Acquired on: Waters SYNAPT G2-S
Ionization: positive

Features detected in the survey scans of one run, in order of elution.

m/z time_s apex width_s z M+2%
560.217 752 4.7e2 12 - -
356.110 752 6.3e2 4 - -
686.234 752 5.3e2 8 - -
434.196 752 5.1e2 5 - -
675.310 752 4.4e2 12 - -
400.141 753 6.7e2 2 - -
374.140 753 5.2e2 16 - -
907.255 753 4.7e2 3 - -
489.185 753 4.6e2 3 - -
730.272 753 4.4e2 6 - -
741.301 753 5.4e2 5 - -
236.088 753 5.2e2 10 - -
752.225 753 6.9e2 1 - -
242.281 753 5.8e2 3 - -
714.302 753 5.6e2 1 - -
362.361 753 5.6e2 1 - -
518.258 753 4.8e2 3 - -
835.222 753 5.2e2 13 - -
156.960 753 7.6e2 8 - -
374.334 753 6.7e2 2 - -
686.183 753 6.2e2 1 - -
376.351 753 5.1e2 3 - -
493.220 753 4.9e2 2 - -
557.213 753 4.5e2 4 - -
545.216 753 4.4e2 7 - -
621.281 754 5.7e2 15 - -
486.183 754 5.2e2 12 - -
268.295 755 4.7e2 7 - -
362.365 755 5.9e2 3 - -
489.197 755 4.8e2 3 - -
516.230 755 4.5e2 3 - -
686.193 756 8.6e2 2 - -
556.231 756 6.9e2 1 1 -
595.254 756 6.7e2 12 - -
303.085 756 4.7e2 4 - -
670.257 756 4.6e2 8 - -
659.236 756 6.5e2 17 - -
400.136 756 5.9e2 15 - -
646.322 756 5.4e2 4 - -
907.251 756 4.9e2 4 - -
453.183 756 4.8e2 7 - -
613.244 756 4.4e2 7 - -
542.209 756 4.4e2 2 - -
345.082 756 4.2e2 11 - -
556.235 756 6.7e2 3 - -
258.275 756 4.9e2 9 - -
361.137 756 4.5e2 6 - -
435.172 757 7.9e2 12 - -
635.299 757 5.6e2 5 - -
612.175 757 4.7e2 3 - -
487.495 757 4.5e2 3 - -
471.170 757 4.5e2 7 - -
270.141 757 5.0e2 15 - -
324.141 757 4.9e2 2 - -
449.195 757 4.2e2 3 - -
834.226 757 8.4e2 21 - -
515.207 757 6.8e2 8 - -
505.221 757 5.9e2 3 - -
111.090 759 5.9e2 3 - -
405.165 759 5.3e2 6 - -
319.130 759 5.3e2 3 - -
761.206 759 4.9e2 6 - -
452.200 759 5.7e2 11 - -
687.292 759 4.4e2 6 - -
446.122 759 5.3e2 2 - -
599.224 759 5.3e2 3 - -
397.137 759 4.5e2 5 - -
416.151 760 8.4e2 3 - -
719.317 760 6.1e2 2 - -
158.949 760 4.4e2 19 - -
489.183 760 5.8e2 4 - -
577.239 760 4.5e2 5 - -
685.194 760 8.7e2 16 - -
487.500 760 7.9e2 21 - -
233.044 760 4.7e2 7 - -
816.381 760 4.5e2 7 - -
533.229 760 6.6e2 2 1 -
714.294 760 6.0e2 2 - -
363.155 760 4.5e2 6 - -
545.221 760 4.2e2 4 - -
635.302 760 5.0e2 4 - -
268.296 760 4.8e2 9 - -
474.177 760 4.8e2 2 - -
361.137 760 4.6e2 16 - -
615.197 760 4.5e2 13 - -
272.091 761 4.4e2 27 - -
230.244 761 4.2e2 4 - -
307.124 762 7.2e2 9 - -
675.309 762 5.7e2 2 - -
491.211 762 5.3e2 7 - -
616.249 762 5.1e2 3 - -
599.228 762 4.6e2 5 - -
329.101 762 8.4e2 14 - -
631.272 762 4.4e2 2 - -
434.191 763 5.7e2 10 - -
359.116 763 6.7e2 3 - -
329.109 763 5.0e2 3 - -
480.209 763 4.9e2 9 - -
772.342 763 4.6e2 11 - -
163.040 763 4.4e2 7 - -
647.300 763 6.3e2 6 - -
364.137 763 5.4e2 9 - -
599.783 763 4.2e2 5 - -
550.248 763 6.6e2 2 - -
578.270 764 5.4e2 2 - -
714.301 764 6.4e2 9 - -
362.365 764 6.3e2 5 - -
524.218 764 5.8e2 14 - -
486.181 764 5.8e2 8 - -
758.221 764 5.3e2 2 - -
631.266 764 4.2e2 3 - -
834.234 765 6.6e2 4 - -
576.264 765 4.5e2 4 - -
630.273 765 6.9e2 6 - -
586.243 765 4.6e2 13 - -
324.146 766 7.8e2 3 - -
604.271 766 6.1e2 8 - -
258.275 766 5.9e2 5 - -
418.145 766 4.5e2 3 - -
295.124 766 4.7e2 11 - -
261.076 766 4.7e2 9 - -
644.266 766 4.6e2 4 - -
741.294 766 4.4e2 7 - -
515.530 766 8.7e2 6 - -
326.372 766 6.7e2 16 - -
760.195 766 5.0e2 2 - -
835.227 766 4.6e2 7 - -
542.213 766 4.2e2 6 - -
528.190 766 4.2e2 8 - -
670.263 767 6.7e2 4 - -
422.189 767 5.6e2 15 - -
242.280 767 4.5e2 14 - -
249.039 767 4.4e2 4 - -
307.126 767 6.7e2 4 - -
485.196 767 6.1e2 2 - -
183.082 767 4.8e2 6 - -
489.201 767 4.4e2 4 - -
462.202 767 5.7e2 2 - -
453.182 767 5.1e2 4 - -
447.133 767 4.9e2 2 - -
599.223 768 5.3e2 3 - -
416.146 768 4.7e2 3 - -
631.274 768 4.6e2 4 - -
612.173 768 4.3e2 10 - -
505.230 768 5.2e2 14 - -
741.302 768 6.8e2 1 - -
329.098 768 5.3e2 5 - -
630.268 769 6.8e2 3 - -
785.333 769 5.2e2 16 - -
329.102 769 8.7e2 3 - -
328.117 769 5.9e2 1 - -
346.306 769 8.8e2 11 - -
533.235 769 8.0e2 8 - -
359.120 769 6.9e2 13 - -
324.143 769 6.6e2 9 - -
719.312 769 4.4e2 4 - -
908.242 770 6.7e2 2 - -
434.192 770 5.2e2 2 - -
462.183 770 8.0e2 7 - -
397.137 770 5.4e2 3 - -
374.335 770 4.8e2 13 - -
611.302 770 4.7e2 3 - -
714.295 770 7.9e2 11 - -
502.196 770 4.3e2 3 - -
599.227 770 5.8e2 21 - -
378.156 770 4.4e2 5 - -
701.313 771 6.7e2 4 - -
647.303 771 6.6e2 5 - -
635.296 771 4.8e2 8 - -
158.949 771 5.0e2 3 - -
486.184 771 4.6e2 9 - -
745.336 772 6.2e2 6 - -
242.282 772 4.9e2 2 - -
604.269 772 4.2e2 5 - -
631.265 772 4.2e2 2 - -
550.237 772 6.4e2 3 - -
275.095 772 5.2e2 5 - -
374.137 772 4.2e2 5 - -
515.531 772 8.1e2 6 - -
560.218 772 4.8e2 10 - -
471.173 772 4.7e2 17 - -
630.271 772 8.6e2 11 1 -
270.141 772 4.7e2 13 - -
230.245 772 4.2e2 5 - -
208.094 773 8.5e2 7 - -
268.295 773 5.4e2 11 - -
439.211 773 4.3e2 13 - -
349.324 773 4.2e2 20 - -
391.151 774 5.1e2 5 - -
175.116 774 4.8e2 18 - -
701.305 775 5.4e2 4 - -
675.319 775 5.0e2 6 - -
324.148 776 5.7e2 8 - -
557.219 776 5.4e2 11 - -
434.190 776 4.7e2 7 - -
685.189 776 6.5e2 5 - -
588.194 776 6.2e2 2 - -
329.100 776 6.1e2 2 - -
604.277 776 4.7e2 5 - -
674.312 777 8.3e2 2 - -
356.112 777 5.5e2 6 - -
328.116 777 4.8e2 7 - -
390.160 777 6.7e2 2 - -
286.306 777 5.3e2 15 - -
556.239 777 4.7e2 10 - -
544.165 777 5.0e2 4 - -
446.131 778 8.3e2 2 1 -
351.151 778 5.8e2 5 - -
800.097 778 7.1e2 5 - -
489.194 778 4.8e2 3 - -
714.294 778 7.0e2 3 1 -
835.227 778 5.5e2 2 - -
462.182 778 5.4e2 2 - -
304.081 778 4.8e2 5 - -
453.183 778 4.4e2 15 - -
648.281 778 7.9e2 2 1 -
752.223 778 6.0e2 7 - -
560.225 779 4.4e2 9 - -
545.216 779 4.4e2 23 - -
258.274 779 5.8e2 1 - -
462.186 779 6.3e2 3 - -
518.167 779 5.7e2 6 - -
800.105 779 4.4e2 2 - -
701.305 779 6.5e2 6 1 -
180.100 779 5.7e2 6 - -
816.098 779 4.2e2 2 - -
620.292 779 4.2e2 2 - -
329.103 780 8.0e2 7 - -
346.300 780 4.2e2 2 - -
533.216 780 4.5e2 3 - -
719.319 780 5.0e2 4 - -
560.236 780 4.8e2 13 - -
284.329 780 8.2e2 3 - -
533.242 780 5.0e2 2 - -
631.275 780 4.5e2 3 - -
533.235 781 5.9e2 5 - -
275.090 781 5.1e2 9 - -
433.157 781 4.8e2 5 - -
524.218 781 4.8e2 3 - -
595.256 781 4.8e2 16 - -
546.204 781 4.6e2 4 - -
471.175 781 4.2e2 7 - -
296.290 781 6.0e2 2 - -
908.241 781 4.6e2 2 - -
489.197 781 4.6e2 4 - -
635.295 781 4.5e2 7 - -
163.039 782 4.5e2 15 - -
816.371 782 4.3e2 3 - -
578.246 782 4.5e2 6 - -
685.193 783 8.1e2 15 - -
502.198 783 5.9e2 1 - -
761.209 783 6.1e2 4 - -
515.207 783 5.9e2 8 - -
416.149 783 6.6e2 1 - -
646.324 783 5.0e2 2 2 -
644.265 783 4.6e2 10 - -
674.299 784 8.0e2 1 - -
644.259 784 5.1e2 2 - -
557.213 784 4.4e2 2 - -
751.228 784 7.8e2 2 - -
364.137 784 5.1e2 4 - -
242.281 784 4.6e2 7 - -
516.232 784 4.5e2 5 - -
485.199 784 5.1e2 5 - -
573.229 784 5.1e2 25 - -
329.100 784 5.1e2 3 - -
517.170 785 6.5e2 3 - -
730.274 785 6.3e2 5 - -
418.149 785 4.7e2 4 - -
444.169 786 6.2e2 3 - -
489.181 786 5.5e2 6 - -
833.229 786 8.4e2 3 - -
486.181 787 5.6e2 6 - -
603.275 787 8.6e2 4 1 -
528.190 787 6.4e2 3 - -
648.287 787 5.9e2 5 - -
537.260 787 5.8e2 18 - -
258.276 787 5.4e2 2 - -
452.198 787 4.6e2 8 - -
98.974 787 4.3e2 11 - -
487.500 787 7.1e2 16 - -
324.145 787 6.1e2 2 - -
533.230 787 5.0e2 8 - -
268.295 787 4.4e2 2 - -
362.364 788 6.6e2 18 - -
832.220 788 6.5e2 1 - -
374.334 788 4.3e2 3 - -
502.192 788 5.6e2 14 - -
644.266 790 6.2e2 3 - -
329.101 790 6.1e2 4 - -
682.339 790 4.6e2 3 - -
835.225 790 5.2e2 6 - -
772.346 790 5.0e2 4 - -
471.174 790 4.9e2 3 - -
533.236 790 5.7e2 4 - -
616.252 790 4.8e2 11 1 -
631.267 790 4.3e2 10 - -
557.218 790 7.0e2 2 - -
480.211 790 6.2e2 6 - -
577.241 790 6.1e2 5 - -
675.310 790 5.9e2 6 - -
576.258 790 5.0e2 13 - -
505.226 790 5.0e2 18 - -
304.080 790 4.5e2 3 - -
405.163 790 4.4e2 4 - -
307.127 791 5.1e2 3 - -
447.132 791 4.7e2 12 - -
417.155 791 4.4e2 4 - -
785.334 791 6.3e2 2 - -
564.262 791 6.0e2 3 - -
630.262 791 5.5e2 4 - -
685.200 791 5.0e2 2 - -
416.154 791 4.4e2 4 - -
397.135 791 4.2e2 4 - -
800.097 791 7.2e2 5 - -
524.222 791 4.8e2 9 - -
528.190 792 6.1e2 11 - -
646.324 792 4.7e2 9 - -
503.209 792 4.4e2 2 - -
434.189 792 4.3e2 14 - -
573.228 792 7.1e2 7 - -
907.245 792 4.7e2 5 1 36
772.342 792 6.8e2 4 - -
422.187 792 6.1e2 7 - -
621.282 793 6.7e2 2 - -
604.267 793 5.0e2 3 - -
415.167 793 5.1e2 1 - -
523.237 793 4.8e2 5 - -
586.242 793 4.4e2 5 - -
745.342 793 7.8e2 3 - -
462.200 793 4.4e2 4 - -
485.198 794 4.7e2 8 - -
599.223 794 4.7e2 3 - -
595.261 794 4.5e2 3 - -
286.307 794 4.5e2 18 - -
648.283 794 6.4e2 5 - -
556.235 794 6.2e2 3 - -
416.148 794 4.5e2 9 - -
349.324 794 4.3e2 10 - -
687.193 794 4.2e2 10 - -
617.240 794 4.2e2 5 - -
242.281 795 4.8e2 4 - -
752.226 795 4.7e2 6 - -
675.308 796 5.7e2 4 - -
631.266 796 5.0e2 2 - -
156.959 796 6.2e2 5 - -
616.255 796 6.1e2 3 - -
275.089 796 5.8e2 4 - -
576.267 796 5.6e2 4 - -
773.335 797 4.3e2 2 - -
834.226 797 6.6e2 4 - -
611.175 797 6.3e2 4 - -
416.151 797 5.1e2 7 - -
719.313 797 4.2e2 8 - -
462.186 798 6.5e2 1 - -
544.165 798 4.7e2 20 - -
324.144 798 7.4e2 4 - -
199.105 798 6.7e2 6 - -
175.117 798 4.4e2 15 - -
361.135 798 4.5e2 6 - -
685.185 798 4.3e2 2 - -
648.276 799 6.1e2 3 - -
702.307 799 4.4e2 2 - -
573.232 799 4.7e2 5 - -
643.268 799 8.5e2 2 - -
556.232 799 6.0e2 5 - -
772.343 799 4.2e2 2 - -
701.309 800 6.4e2 9 - -
686.237 800 5.0e2 11 - -
326.373 800 5.4e2 13 - -
576.259 800 5.4e2 1 - -
557.219 800 4.7e2 4 - -
649.274 800 4.3e2 2 - -
462.200 800 5.0e2 2 - -
241.268 800 5.0e2 3 - -
435.169 801 5.3e2 2 - -
604.274 801 4.4e2 2 - -
515.530 801 8.2e2 15 - -
907.245 801 5.1e2 11 1 -
577.241 801 6.5e2 6 - -
648.281 801 6.1e2 8 - -
324.148 801 6.9e2 16 - -
675.311 801 5.8e2 2 - -
483.249 801 4.2e2 7 - -
432.168 802 8.2e2 3 - -
599.229 802 4.8e2 7 - -
684.200 802 4.8e2 6 - -
686.188 802 8.4e2 9 - -
675.303 802 5.8e2 8 - -
761.207 802 5.8e2 13 - -
643.276 802 4.5e2 3 - -
375.093 802 7.3e2 3 - -
320.111 802 5.3e2 33 - -
280.114 802 5.1e2 7 - -
834.233 802 4.9e2 4 - -
319.127 803 7.3e2 23 - -
329.103 803 7.2e2 8 - -
270.141 803 4.9e2 3 - -
324.141 803 4.4e2 6 - -
183.081 803 4.2e2 6 - -
